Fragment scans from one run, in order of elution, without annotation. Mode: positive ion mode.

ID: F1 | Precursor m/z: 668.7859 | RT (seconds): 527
#m/z|RA (%)
115.0752|27
172.1242|13
175.1370|18
186.1194|13
195.7989|17
206.1443|28
267.8324|14
272.8409|13
350.7195|18
433.3217|14
447.3010|14
493.2827|13
666.4544|16
668.7860|100

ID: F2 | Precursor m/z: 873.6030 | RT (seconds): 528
#m/z|RA (%)
101.0971|2
108.0865|2
115.0748|3
117.0910|4
175.1312|5
190.9046|2
204.1511|3
233.1735|2
262.1960|4
289.2021|1
367.2488|2
871.1382|1
871.6306|7
873.6042|100

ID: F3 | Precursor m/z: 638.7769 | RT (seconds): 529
#m/z|RA (%)
99.0805|80
117.0912|100
175.1360|65
195.8064|69
215.1534|59
291.2164|96
302.8272|61
314.2310|80
319.0974|71
331.2301|67
447.2956|100
459.3082|57
626.4096|61
635.4080|86

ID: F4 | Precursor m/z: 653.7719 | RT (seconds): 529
#m/z|RA (%)
87.0404|8
99.0798|7
117.0921|6
130.0981|5
158.1271|8
175.1313|6
181.1417|6
186.1271|5
190.9013|15
282.1885|5
448.3077|8
449.2965|6
638.0814|6
653.7734|100

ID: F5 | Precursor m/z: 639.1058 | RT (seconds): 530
#m/z|RA (%)
108.0868|7
117.0894|9
137.1046|12
183.1184|6
186.1251|7
215.8112|10
233.1789|8
258.9020|7
365.2238|8
424.7299|9
518.3577|7
547.3409|7
635.9905|7
639.0969|100

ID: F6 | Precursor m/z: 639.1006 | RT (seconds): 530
#m/z|RA (%)
81.0305|9
108.0858|17
115.0733|7
117.0924|9
179.1157|6
186.1271|10
203.0537|6
213.1073|6
215.1473|6
284.8239|6
427.3076|7
505.3227|6
619.6780|6
639.0955|100

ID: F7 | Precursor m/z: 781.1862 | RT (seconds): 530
#m/z|RA (%)
115.0764|5
175.1281|7
223.0633|7
287.0121|8
304.0146|6
342.8105|6
346.9645|7
349.6963|7
371.0997|8
372.0924|7
693.4312|6
777.1765|7
779.0947|6
781.1950|100

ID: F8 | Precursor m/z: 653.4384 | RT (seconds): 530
#m/z|RA (%)
81.0333|11
87.0407|11
99.0778|12
133.0900|11
234.8383|12
253.8326|11
273.1947|11
280.0698|12
422.2864|11
449.2931|13
519.8303|11
589.3681|12
620.0676|14
653.4420|100

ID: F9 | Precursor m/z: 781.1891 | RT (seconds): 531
#m/z|RA (%)
130.1032|6
137.1084|4
209.0707|4
216.9196|5
223.0632|4
284.8158|8
371.0997|6
373.0988|8
443.8078|5
447.0893|5
736.9588|6
775.2266|4
779.5223|5
781.1844|100

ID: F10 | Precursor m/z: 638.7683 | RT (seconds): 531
#m/z|RA (%)
99.0836|5
108.0866|7
117.0921|10
157.1181|5
196.1363|7
219.1395|6
224.1726|8
243.1567|5
272.1853|7
328.9936|5
380.2666|5
552.8849|5
592.7310|6
638.7599|100

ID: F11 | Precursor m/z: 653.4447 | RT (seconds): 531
#m/z|RA (%)
99.0815|23
101.0884|11
137.1122|15
150.0929|10
157.1202|12
171.0669|9
175.1328|10
190.9018|15
215.1511|10
251.1886|10
313.1939|12
331.2281|10
625.2516|10
653.4409|100

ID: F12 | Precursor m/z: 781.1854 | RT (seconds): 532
#m/z|RA (%)
87.0377|5
115.0727|5
222.1520|6
266.9974|6
280.1445|6
304.1583|5
324.9919|8
357.0641|5
388.9211|5
522.0349|5
775.6333|6
778.5327|8
779.0572|6
781.1931|100

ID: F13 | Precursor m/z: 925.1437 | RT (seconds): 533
#m/z|RA (%)
101.0958|12
117.0905|16
175.1317|9
204.1605|7
228.1549|7
233.1765|9
265.1859|12
418.7701|7
425.3224|8
921.7440|8
921.9968|17
923.1647|8
923.6218|22
925.1376|100

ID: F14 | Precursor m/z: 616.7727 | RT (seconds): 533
#m/z|RA (%)
115.0717|32
117.0922|60
246.9224|38
247.9367|47
265.9426|45
281.8517|42
287.9492|73
290.9234|40
352.9537|33
393.9667|33
475.9906|51
477.9955|70
540.0018|100
558.0186|52

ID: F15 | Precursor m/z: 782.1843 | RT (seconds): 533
#m/z|RA (%)
124.0646|9
184.8916|22
212.0094|10
222.1504|13
354.9673|10
373.1009|10
389.8803|13
533.8917|9
596.8232|12
661.4732|9
702.1176|10
750.1852|10
780.0359|12
782.1869|100

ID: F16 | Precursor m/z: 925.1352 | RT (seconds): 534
#m/z|RA (%)
115.0701|5
117.0910|7
157.1227|4
166.1283|4
173.0801|4
213.1084|5
236.1821|4
339.0362|4
590.9564|5
908.6220|4
921.9437|4
922.6656|5
923.5940|6
925.1359|100

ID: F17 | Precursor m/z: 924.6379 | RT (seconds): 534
#m/z|RA (%)
176.1397|4
192.8979|4
262.1956|3
357.7604|3
359.7051|3
445.1194|3
594.7228|4
761.7144|3
789.9728|4
921.9265|4
922.0162|19
922.1530|5
922.6636|5
924.6354|100

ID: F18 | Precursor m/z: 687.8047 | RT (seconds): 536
#m/z|RA (%)
99.0806|80
108.0846|100
159.1328|46
190.9014|64
204.1516|46
215.8232|47
239.1428|58
358.8336|68
447.2873|51
611.8847|51
634.1067|47
678.8934|58
680.1251|49
685.4486|64

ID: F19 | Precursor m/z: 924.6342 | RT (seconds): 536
#m/z|RA (%)
117.0870|7
157.1035|4
184.8927|4
244.1638|7
284.8085|6
293.1997|4
389.7739|5
447.2888|6
489.3046|4
621.4207|5
853.6093|5
922.0001|11
922.6373|6
924.6334|100

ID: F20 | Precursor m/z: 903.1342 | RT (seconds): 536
#m/z|RA (%)
99.0810|10
115.0748|7
157.1292|7
210.0871|8
234.1758|7
262.1940|11
263.1941|8
268.8427|7
291.7327|7
326.9767|6
400.2876|7
900.6468|12
901.6054|25
903.1252|100

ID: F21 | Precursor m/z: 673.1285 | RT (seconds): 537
#m/z|RA (%)
108.0973|14
115.0760|14
118.0947|10
166.1302|11
175.1250|9
215.1481|20
216.8183|14
233.1770|21
267.1805|11
313.2445|15
395.2391|9
447.2901|10
669.4510|9
673.1197|100

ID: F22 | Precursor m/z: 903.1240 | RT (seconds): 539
#m/z|RA (%)
115.0714|3
143.1130|2
157.1213|3
173.0771|2
195.1477|3
233.1704|2
286.8155|2
384.0236|2
505.3336|2
900.1401|3
900.6163|2
901.1315|5
901.6141|19
903.1241|100

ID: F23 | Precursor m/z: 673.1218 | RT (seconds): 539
#m/z|RA (%)
157.1313|9
175.1373|11
215.1450|10
223.0968|9
244.1604|13
257.1345|9
310.8808|8
351.2030|8
445.2881|9
460.6793|8
563.3390|10
669.4212|9
670.4506|9
673.1155|100

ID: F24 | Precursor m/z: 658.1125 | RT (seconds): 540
#m/z|RA (%)
108.0900|23
137.1151|10
157.1080|12
195.1503|10
195.8051|15
203.1473|11
215.1575|14
233.1756|11
298.8771|11
395.7541|12
447.0459|11
579.3747|11
656.1683|11
658.1039|100

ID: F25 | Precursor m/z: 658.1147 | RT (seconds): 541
#m/z|RA (%)
108.0879|16
137.1075|8
142.1204|6
157.1210|7
186.1259|12
233.7868|8
234.8368|9
248.1573|7
251.1304|6
253.8461|6
261.1335|8
273.2199|6
449.3111|7
658.1172|100

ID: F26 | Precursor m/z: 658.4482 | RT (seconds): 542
#m/z|RA (%)
108.0848|8
117.0878|10
130.1017|5
137.1064|6
166.1321|6
186.1229|6
225.1853|5
273.1908|5
364.2372|7
389.2549|6
402.2332|5
505.3362|7
563.3783|6
658.4448|100

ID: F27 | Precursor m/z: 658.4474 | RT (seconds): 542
#m/z|RA (%)
81.0278|6
165.0982|6
186.1219|9
205.8067|6
230.1629|5
235.1810|5
237.1700|5
338.2414|5
383.1396|5
397.2667|5
485.3367|5
503.3180|5
656.7704|7
658.4420|100

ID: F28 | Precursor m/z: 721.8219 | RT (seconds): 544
#m/z|RA (%)
85.9984|21
175.1285|51
190.9047|31
216.9220|24
234.1058|22
235.1614|22
302.2107|33
343.7812|28
347.1682|20
359.9001|21
384.7434|22
428.9433|22
669.0394|21
721.8212|100

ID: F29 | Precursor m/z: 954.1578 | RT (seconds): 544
#m/z|RA (%)
87.0514|8
147.1001|7
223.0901|9
247.0114|7
262.1938|8
281.1769|9
296.9655|9
306.2253|8
562.8718|8
627.4210|9
667.4154|7
747.9482|8
770.9932|11
954.1604|100

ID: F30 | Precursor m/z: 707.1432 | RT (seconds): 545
#m/z|RA (%)
108.0845|25
117.0911|44
144.0746|23
195.1544|35
233.1683|23
244.1498|23
292.2151|27
302.2039|25
389.2816|29
447.3044|26
500.3055|24
601.1331|36
683.1281|32
707.1500|100

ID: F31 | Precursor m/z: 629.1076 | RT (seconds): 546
#m/z|RA (%)
99.0865|39
101.0583|32
108.0871|43
117.0912|71
130.0938|33
166.1297|53
190.9030|56
195.8026|100
235.8339|34
259.8498|38
296.8950|31
362.7583|44
387.2393|37
448.2897|32

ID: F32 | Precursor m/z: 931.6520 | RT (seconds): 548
#m/z|RA (%)
204.0487|4
204.1618|5
220.1665|5
262.2021|4
263.8463|6
283.8398|4
621.4457|4
728.9894|4
755.8489|4
764.8281|5
794.5297|4
929.6155|5
929.6999|6
931.6417|100

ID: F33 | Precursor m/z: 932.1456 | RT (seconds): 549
#m/z|RA (%)
99.0794|3
205.0791|3
220.1619|3
255.1885|3
409.7379|2
452.7670|3
588.5573|4
705.1046|2
735.5111|2
929.1822|3
929.6734|5
930.0847|3
930.6420|22
932.1435|100

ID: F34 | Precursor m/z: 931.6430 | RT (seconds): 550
#m/z|RA (%)
159.0955|3
159.1368|3
175.1301|5
197.0803|4
215.1514|3
234.1778|3
243.1616|3
340.2287|3
416.3111|3
430.2769|3
560.8455|4
895.2223|3
929.1763|4
931.6434|100

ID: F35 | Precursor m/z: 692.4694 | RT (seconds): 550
#m/z|RA (%)
87.0411|12
101.0939|13
137.1055|23
190.9036|81
208.9134|13
224.1764|11
230.1437|11
358.8210|19
359.7249|13
491.3341|12
643.7648|15
661.4603|11
690.8400|12
692.4729|100

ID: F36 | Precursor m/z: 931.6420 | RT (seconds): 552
#m/z|RA (%)
117.0911|6
209.0786|2
366.7860|3
372.8730|3
447.2869|4
460.8400|3
762.9046|3
795.5314|3
816.5319|3
837.2175|3
927.7975|3
929.1636|4
929.6664|3
931.6449|100

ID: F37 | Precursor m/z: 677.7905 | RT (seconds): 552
#m/z|RA (%)
99.0819|6
137.1080|11
166.1226|7
175.1333|18
215.1664|6
290.8259|6
292.9839|6
342.7790|6
346.9191|7
390.2618|6
427.3299|7
447.2963|6
675.7971|12
677.7883|100

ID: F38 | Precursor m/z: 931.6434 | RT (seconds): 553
#m/z|RA (%)
115.0810|4
123.0517|3
214.1091|3
305.1222|3
395.7808|4
472.2454|3
604.8518|3
771.3698|3
795.5328|3
853.5890|3
872.8322|3
929.1517|3
929.2002|3
931.6426|100

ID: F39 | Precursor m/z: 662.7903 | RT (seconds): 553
#m/z|RA (%)
108.0844|16
115.0773|13
117.0870|13
137.1125|18
157.1207|23
177.1220|13
190.9005|18
233.1707|13
242.8217|14
309.2110|16
477.2987|14
495.2806|14
619.4067|17
662.7838|100

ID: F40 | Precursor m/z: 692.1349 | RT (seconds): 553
#m/z|RA (%)
184.8977|9
188.0914|8
190.9006|31
191.9007|10
208.9121|12
262.8413|9
306.2053|9
313.2094|9
335.2271|8
356.8179|9
358.8184|15
382.2632|8
640.1100|11
692.1302|100

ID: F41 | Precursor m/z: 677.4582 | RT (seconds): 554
#m/z|RA (%)
99.0813|5
117.0855|6
135.0032|6
175.1312|6
176.1392|6
205.1358|5
208.1136|5
288.8393|6
361.2184|8
369.2527|6
387.2569|6
640.9531|7
661.5466|5
677.4569|100

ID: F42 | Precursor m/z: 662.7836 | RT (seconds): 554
#m/z|RA (%)
186.1241|10
195.1452|12
195.8097|10
233.1786|16
253.2281|10
271.2138|11
279.1982|11
306.2032|10
330.2293|15
347.2591|13
506.3616|10
553.3919|14
604.2426|14
662.7839|100

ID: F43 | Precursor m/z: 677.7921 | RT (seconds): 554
#m/z|RA (%)
87.0495|6
117.0768|7
117.0960|5
177.1211|9
190.8954|5
215.1637|5
233.1712|9
247.8398|5
284.8137|8
289.1932|5
290.8303|8
643.1815|5
644.4403|5
677.7912|100

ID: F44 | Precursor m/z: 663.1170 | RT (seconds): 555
#m/z|RA (%)
120.9384|11
135.0025|11
190.9043|13
195.7988|17
215.1485|20
264.1978|11
325.2200|13
351.2073|12
389.2509|13
495.2513|11
591.3959|12
632.9129|13
661.4717|17
663.1219|100

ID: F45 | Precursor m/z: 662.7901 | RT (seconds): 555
#m/z|RA (%)
87.0436|7
99.0795|10
108.0874|24
117.0906|17
130.1005|5
166.1263|6
177.1255|5
186.1259|8
196.1484|6
247.8302|5
273.1919|5
284.8159|5
328.9829|5
662.7832|100

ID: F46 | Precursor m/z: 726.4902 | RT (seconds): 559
#m/z|RA (%)
175.1306|11
264.1804|10
279.0283|13
279.2003|11
290.8312|11
294.8633|13
311.8896|13
371.2500|11
459.2787|13
473.3397|11
672.4287|11
685.4382|33
686.4363|11
726.4893|100

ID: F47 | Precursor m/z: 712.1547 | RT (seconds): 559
#m/z|RA (%)
101.0800|100
108.0883|59
117.0915|71
128.0486|37
137.1079|38
185.1132|84
211.0856|37
284.8141|59
329.2984|49
332.9591|38
371.2381|38
382.1989|38
534.8811|37
658.7653|51

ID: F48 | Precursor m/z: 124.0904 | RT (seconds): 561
#m/z|RA (%)
83.0598|1
84.0583|1
124.0873|100

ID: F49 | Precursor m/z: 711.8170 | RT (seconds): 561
#m/z|RA (%)
108.0852|6
140.0946|7
159.1366|9
160.1399|6
208.8981|6
219.0570|6
295.2087|6
337.8975|7
370.0444|10
537.6873|7
541.3900|7
547.2589|8
582.8793|8
711.8136|100

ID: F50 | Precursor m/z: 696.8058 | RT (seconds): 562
#m/z|RA (%)
108.0852|10
166.1289|10
188.9054|12
190.9026|46
208.9105|18
329.1707|11
350.2180|13
358.8136|28
404.2679|16
453.3137|10
504.3275|10
607.4185|11
643.4337|11
696.8029|100

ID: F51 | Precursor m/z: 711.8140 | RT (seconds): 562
#m/z|RA (%)
99.0810|8
158.0895|5
181.1122|6
190.9340|6
224.1694|7
365.0962|6
374.2345|5
486.3277|6
504.8272|6
678.4976|5
679.4578|7
680.4521|6
696.4968|7
711.8158|100

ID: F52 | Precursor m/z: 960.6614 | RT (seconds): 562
#m/z|RA (%)
190.8927|7
233.1875|6
255.0526|5
309.1593|6
320.7491|7
356.1391|6
358.8156|7
446.7938|6
453.8990|6
563.9777|6
598.7889|7
793.3965|6
958.7064|6
960.6638|100

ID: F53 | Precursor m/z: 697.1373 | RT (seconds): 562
#m/z|RA (%)
81.0334|10
99.0836|9
117.0905|12
137.1020|10
190.9012|72
191.9028|18
206.1386|9
226.9493|9
251.1260|11
344.1423|10
358.8208|10
424.0280|9
491.9042|9
697.1377|100

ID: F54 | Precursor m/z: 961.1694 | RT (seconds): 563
#m/z|RA (%)
190.8958|6
213.1058|4
334.9887|4
515.9063|3
625.9368|4
631.0544|5
680.4586|4
721.0052|4
737.4840|3
796.2592|3
872.4209|4
938.5860|4
959.6551|13
961.1694|100

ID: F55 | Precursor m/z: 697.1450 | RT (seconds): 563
#m/z|RA (%)
117.0905|6
156.0829|5
166.1297|6
190.9019|34
191.8987|6
195.1468|4
208.9153|8
215.1498|5
317.0142|5
358.8145|9
445.2835|7
648.4517|5
695.5972|6
697.1403|100

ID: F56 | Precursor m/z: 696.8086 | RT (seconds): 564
#m/z|RA (%)
117.0885|6
166.1255|9
176.7871|6
190.9030|52
208.9128|7
219.1697|5
291.2293|6
358.8142|13
390.9475|6
512.3578|5
513.3751|6
647.4807|6
693.0586|8
696.8024|100

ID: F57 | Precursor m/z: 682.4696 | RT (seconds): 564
#m/z|RA (%)
87.0421|11
137.1127|8
141.0905|8
157.1240|8
175.1133|11
224.1693|8
245.1653|9
247.8188|9
277.2032|8
400.1889|9
504.3280|8
569.3173|11
678.6912|10
682.4648|100

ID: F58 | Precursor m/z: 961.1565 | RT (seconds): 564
#m/z|RA (%)
115.0767|5
117.0913|5
190.9026|19
204.1509|5
283.1149|4
447.2805|4
621.4183|9
626.8466|7
648.4638|6
679.4406|5
694.8766|5
791.8190|5
793.5004|4
961.1660|100

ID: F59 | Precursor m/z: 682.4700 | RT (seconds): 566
#m/z|RA (%)
101.0963|9
117.0912|8
157.1237|10
161.1178|6
175.1309|11
190.9032|6
199.1308|8
349.1520|5
361.2225|6
569.3242|6
615.4083|5
625.3563|7
665.4407|5
682.4673|100

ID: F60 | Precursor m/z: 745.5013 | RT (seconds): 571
#m/z|RA (%)
87.0464|13
117.0671|14
164.9065|15
190.9041|24
224.1879|16
316.8756|16
371.1823|19
424.2725|16
460.8076|15
518.8438|15
656.4459|15
682.1240|14
743.4100|17
745.4993|100
